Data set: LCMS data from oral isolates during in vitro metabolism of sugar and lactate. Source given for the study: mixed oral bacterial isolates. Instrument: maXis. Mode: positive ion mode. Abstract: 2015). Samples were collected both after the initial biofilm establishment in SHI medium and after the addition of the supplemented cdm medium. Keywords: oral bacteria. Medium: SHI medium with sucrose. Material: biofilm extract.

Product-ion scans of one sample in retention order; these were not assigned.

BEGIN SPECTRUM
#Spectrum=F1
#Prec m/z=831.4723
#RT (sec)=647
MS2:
* 149.097,126
* 173.091,134
* 184.074,1000
* 185.076,215
* 225.049,136
* 240.961,149
* 274.095,134
* 285.019,157
* 299.059,212
* 355.073,131
* 361.024,147
* 438.777,144
* 468.374,147
* 576.220,183
* 669.419,128
* 734.001,134
* 743.592,160
* 829.681,207
END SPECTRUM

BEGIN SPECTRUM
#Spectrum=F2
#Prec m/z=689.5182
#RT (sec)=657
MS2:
* 184.073,1000
* 225.046,102
* 235.875,105
* 254.241,107
* 326.885,109
* 355.279,96
* 375.253,100
* 377.343,96
* 495.276,96
* 497.202,107
* 510.409,122
* 524.148,124
* 565.368,122
* 648.154,139
* 650.144,124
* 669.352,98
* 686.223,144
* 689.513,344
END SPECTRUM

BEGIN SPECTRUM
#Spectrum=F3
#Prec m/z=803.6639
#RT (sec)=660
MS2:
* 104.116,111
* 125.001,107
* 131.013,119
* 136.057,115
* 184.073,1000
* 185.077,128
* 239.015,95
* 249.145,115
* 285.130,101
* 305.142,103
* 344.991,99
* 355.066,95
* 591.924,113
* 657.754,93
* 658.621,89
* 723.944,101
* 799.679,130
* 803.661,512
END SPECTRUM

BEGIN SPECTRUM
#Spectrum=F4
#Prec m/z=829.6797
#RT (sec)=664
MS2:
* 98.984,116
* 147.065,123
* 155.831,158
* 184.073,1000
* 185.082,144
* 219.197,132
* 329.998,110
* 350.946,112
* 355.075,269
* 419.319,105
* 435.257,123
* 529.047,126
* 551.608,119
* 617.201,158
* 685.598,103
* 790.944,119
* 826.677,103
* 829.673,130
END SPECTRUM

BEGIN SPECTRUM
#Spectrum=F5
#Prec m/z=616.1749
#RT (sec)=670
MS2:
* 136.062,86
* 230.967,63
* 285.947,76
* 338.249,71
* 458.727,73
* 475.985,63
* 498.149,94
* 499.155,88
* 503.917,78
* 528.261,62
* 543.146,60
* 555.163,61
* 557.161,584
* 558.166,134
* 559.165,90
* 560.171,59
* 573.898,60
* 616.178,1000
END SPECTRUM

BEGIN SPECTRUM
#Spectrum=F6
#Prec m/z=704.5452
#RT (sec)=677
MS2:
* 171.026,112
* 172.981,115
* 184.073,1000
* 184.098,196
* 257.191,104
* 262.881,144
* 299.034,115
* 323.179,146
* 328.843,106
* 356.142,112
* 428.042,115
* 453.992,125
* 563.530,169
* 564.536,135
* 644.012,183
* 687.832,121
* 701.412,108
* 704.536,285
END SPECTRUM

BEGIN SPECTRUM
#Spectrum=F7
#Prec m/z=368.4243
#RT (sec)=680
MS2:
* 116.948,79
* 139.987,65
* 142.971,66
* 147.065,78
* 156.972,74
* 162.989,59
* 163.149,67
* 173.018,60
* 184.075,62
* 207.114,80
* 264.268,72
* 279.086,70
* 303.017,60
* 303.145,60
* 305.138,67
* 321.153,60
* 339.153,63
* 368.424,1000
END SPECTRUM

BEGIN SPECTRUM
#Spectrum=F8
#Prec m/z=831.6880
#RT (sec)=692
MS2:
* 98.982,135
* 183.958,125
* 184.074,1000
* 222.082,123
* 269.017,140
* 355.077,184
* 355.111,158
* 356.069,140
* 359.025,125
* 384.131,128
* 400.995,130
* 485.805,140
* 586.963,144
* 631.256,130
* 652.598,123
* 653.606,147
* 743.559,149
* 829.686,163
END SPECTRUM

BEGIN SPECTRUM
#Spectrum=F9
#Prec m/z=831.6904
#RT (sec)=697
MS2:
* 146.988,96
* 149.041,83
* 184.018,90
* 184.073,1000
* 185.075,89
* 241.048,93
* 281.053,73
* 299.060,151
* 301.048,89
* 354.834,87
* 356.063,104
* 382.846,76
* 398.340,100
* 577.117,78
* 780.903,83
* 827.695,155
* 829.687,96
* 831.684,86
END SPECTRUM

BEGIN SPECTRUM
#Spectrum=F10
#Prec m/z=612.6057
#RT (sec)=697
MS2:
* 117.956,155
* 189.051,203
* 202.005,203
* 297.083,248
* 328.998,187
* 347.099,152
* 393.976,210
* 397.230,171
* 434.797,177
* 512.355,187
* 517.154,155
* 552.870,161
* 557.166,1000
* 557.254,155
* 558.164,303
* 570.209,206
* 574.198,181
* 593.390,200
END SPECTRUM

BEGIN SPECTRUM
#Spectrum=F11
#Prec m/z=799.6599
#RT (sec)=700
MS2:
* 113.058,92
* 167.069,83
* 184.074,1000
* 185.078,85
* 198.974,88
* 201.136,102
* 265.270,90
* 285.130,80
* 307.173,103
* 356.228,95
* 385.242,92
* 612.853,82
* 617.216,78
* 643.446,92
* 659.573,90
* 661.637,78
* 666.162,83
* 799.654,117
END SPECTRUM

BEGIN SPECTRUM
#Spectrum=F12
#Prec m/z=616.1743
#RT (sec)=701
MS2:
* 136.064,143
* 198.077,120
* 315.832,110
* 345.183,116
* 376.834,122
* 393.960,171
* 477.743,143
* 485.131,104
* 498.152,120
* 555.160,141
* 555.251,129
* 556.062,110
* 557.162,928
* 558.162,508
* 558.220,133
* 578.005,133
* 593.438,120
* 616.173,1000
END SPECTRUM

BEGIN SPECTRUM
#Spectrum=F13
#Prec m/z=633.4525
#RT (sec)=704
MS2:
* 152.063,59
* 213.052,59
* 226.183,59
* 251.166,66
* 304.080,69
* 304.259,367
* 305.255,62
* 351.203,83
* 351.245,279
* 353.265,1000
* 353.314,76
* 354.270,362
* 355.269,74
* 479.304,63
* 555.340,65
* 631.396,101
* 631.880,53
* 633.456,145
END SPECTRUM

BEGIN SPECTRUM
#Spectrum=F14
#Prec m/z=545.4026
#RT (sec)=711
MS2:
* 163.154,114
* 184.074,118
* 193.132,102
* 197.060,116
* 264.120,92
* 326.943,118
* 348.979,102
* 373.161,94
* 434.722,94
* 436.207,114
* 457.170,94
* 479.722,92
* 487.293,114
* 499.354,102
* 510.453,110
* 526.435,96
* 543.232,92
* 545.398,1000
END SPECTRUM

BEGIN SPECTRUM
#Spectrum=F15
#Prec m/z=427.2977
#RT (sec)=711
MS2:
* 111.055,179
* 158.903,115
* 159.021,1000
* 160.024,250
* 161.015,126
* 161.038,108
* 164.151,89
* 171.025,115
* 175.021,100
* 184.074,106
* 256.026,115
* 289.219,113
* 324.265,108
* 343.232,102
* 361.201,128
* 379.784,126
* 384.178,148
* 385.746,102
END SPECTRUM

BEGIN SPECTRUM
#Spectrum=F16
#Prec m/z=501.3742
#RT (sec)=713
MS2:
* 148.934,162
* 177.934,116
* 206.028,147
* 238.023,111
* 270.182,162
* 278.061,121
* 285.687,111
* 310.142,114
* 319.104,193
* 365.836,116
* 375.168,123
* 418.827,114
* 431.240,152
* 436.486,150
* 446.186,128
* 480.994,116
* 487.298,210
* 501.372,1000
END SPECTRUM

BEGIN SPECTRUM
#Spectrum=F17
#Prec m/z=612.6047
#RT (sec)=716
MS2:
* 95.089,516
* 161.134,438
* 175.074,431
* 184.069,423
* 197.058,461
* 208.168,492
* 215.175,431
* 299.068,485
* 354.014,469
* 381.242,485
* 483.194,423
* 498.151,677
* 555.170,516
* 557.163,1000
* 557.268,438
* 573.111,723
* 582.377,477
* 603.929,423
END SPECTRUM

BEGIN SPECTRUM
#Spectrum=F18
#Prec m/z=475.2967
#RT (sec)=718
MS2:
* 91.059,120
* 147.118,161
* 151.177,122
* 164.921,107
* 166.941,109
* 175.014,191
* 180.957,112
* 251.046,1000
* 270.071,128
* 307.110,441
* 363.172,442
* 364.173,202
* 364.279,105
* 413.264,102
* 419.237,446
* 420.238,276
* 473.346,125
* 475.295,258
END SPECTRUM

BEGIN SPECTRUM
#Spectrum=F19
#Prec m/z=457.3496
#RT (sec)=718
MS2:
* 123.120,144
* 168.081,108
* 181.205,121
* 232.181,99
* 245.027,119
* 252.880,94
* 298.305,92
* 299.305,97
* 334.171,139
* 359.209,103
* 397.266,94
* 416.191,117
* 436.315,135
* 437.308,97
* 437.791,169
* 438.340,97
* 438.373,92
* 457.350,1000
END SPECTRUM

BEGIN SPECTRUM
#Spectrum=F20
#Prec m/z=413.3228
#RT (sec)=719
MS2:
* 117.069,133
* 144.086,148
* 163.014,129
* 184.074,275
* 184.107,121
* 185.079,133
* 203.151,127
* 206.897,85
* 215.111,110
* 218.844,114
* 245.167,91
* 287.929,102
* 325.252,100
* 368.278,114
* 377.104,104
* 394.339,129
* 395.342,108
* 413.323,1000
END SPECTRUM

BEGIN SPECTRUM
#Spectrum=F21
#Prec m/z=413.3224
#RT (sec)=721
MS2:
* 133.103,100
* 137.137,89
* 144.076,120
* 155.018,104
* 183.102,116
* 184.069,435
* 186.922,122
* 201.012,104
* 213.938,87
* 227.201,87
* 278.290,128
* 308.264,94
* 310.145,116
* 334.167,100
* 370.012,120
* 371.309,102
* 395.342,114
* 413.322,1000
END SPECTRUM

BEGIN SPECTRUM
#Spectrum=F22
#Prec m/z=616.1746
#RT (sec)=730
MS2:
* 99.083,134
* 117.967,114
* 137.065,112
* 171.044,106
* 270.068,114
* 431.186,132
* 445.326,110
* 447.081,116
* 448.886,116
* 470.670,112
* 482.325,114
* 518.434,128
* 539.993,120
* 555.172,234
* 557.163,905
* 558.165,415
* 613.311,106
* 616.174,1000
END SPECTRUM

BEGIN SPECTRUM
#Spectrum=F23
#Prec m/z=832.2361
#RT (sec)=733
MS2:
* 124.998,82
* 146.980,118
* 149.044,67
* 184.072,1000
* 185.076,124
* 225.041,72
* 281.048,65
* 299.063,63
* 344.976,71
* 355.073,72
* 356.067,74
* 357.077,79
* 359.028,101
* 616.168,70
* 652.598,109
* 829.683,148
* 830.680,65
* 832.241,104
END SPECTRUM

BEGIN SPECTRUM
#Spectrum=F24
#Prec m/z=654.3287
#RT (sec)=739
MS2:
* 147.117,80
* 239.050,63
* 337.022,190
* 339.025,45
* 339.286,111
* 340.293,48
* 393.085,405
* 394.091,55
* 469.115,57
* 525.182,252
* 526.185,43
* 557.151,56
* 581.241,446
* 582.241,115
* 637.302,1000
* 638.307,374
* 638.417,46
* 639.311,95
END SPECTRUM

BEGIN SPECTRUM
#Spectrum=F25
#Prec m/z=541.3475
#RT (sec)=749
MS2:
* 134.110,98
* 173.997,140
* 228.996,103
* 278.118,115
* 283.296,173
* 311.306,115
* 373.112,106
* 397.365,142
* 419.954,99
* 434.304,123
* 477.365,104
* 498.289,137
* 520.527,103
* 522.370,156
* 523.406,99
* 539.381,103
* 539.417,120
* 541.348,1000
END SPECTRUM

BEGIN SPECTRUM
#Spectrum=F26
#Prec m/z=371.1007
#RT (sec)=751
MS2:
* 245.288,45
* 267.000,158
* 268.979,50
* 270.949,51
* 281.044,74
* 282.047,54
* 283.028,59
* 285.008,193
* 287.010,54
* 299.061,72
* 355.067,552
* 356.071,71
* 357.066,151
* 368.425,1000
* 369.292,63
* 369.341,58
* 369.426,860
* 371.099,54
END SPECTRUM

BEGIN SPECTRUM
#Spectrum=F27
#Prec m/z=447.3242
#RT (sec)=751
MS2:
* 171.077,152
* 173.059,97
* 181.101,87
* 187.075,184
* 207.074,93
* 209.094,156
* 211.074,103
* 213.092,107
* 214.092,104
* 221.099,118
* 223.076,130
* 225.091,112
* 251.105,397
* 252.110,94
* 265.121,111
* 266.125,86
* 430.320,125
* 447.325,1000
END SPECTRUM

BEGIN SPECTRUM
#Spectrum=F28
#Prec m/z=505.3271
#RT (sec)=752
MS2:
* 134.089,153
* 149.872,146
* 170.881,108
* 179.034,110
* 189.005,120
* 217.095,163
* 229.114,120
* 307.173,105
* 317.806,105
* 348.983,120
* 356.213,124
* 365.251,136
* 414.174,170
* 414.886,127
* 447.335,122
* 478.247,108
* 503.329,112
* 505.327,1000
END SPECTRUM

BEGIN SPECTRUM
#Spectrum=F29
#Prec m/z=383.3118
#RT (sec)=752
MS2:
* 115.966,127
* 125.097,93
* 129.052,121
* 137.096,108
* 147.036,104
* 184.074,93
* 191.118,71
* 264.275,89
* 284.197,74
* 285.036,108
* 292.086,102
* 293.290,74
* 310.152,73
* 341.188,93
* 379.358,88
* 379.784,71
* 381.339,73
* 383.312,1000
END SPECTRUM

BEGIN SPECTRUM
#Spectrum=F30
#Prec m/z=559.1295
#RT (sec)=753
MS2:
* 149.943,104
* 184.073,131
* 221.156,84
* 227.041,94
* 257.041,81
* 277.210,87
* 281.056,83
* 306.324,87
* 315.189,90
* 317.859,102
* 359.070,84
* 373.173,91
* 374.104,88
* 398.372,83
* 433.269,94
* 435.307,191
* 479.178,85
* 559.130,1000
END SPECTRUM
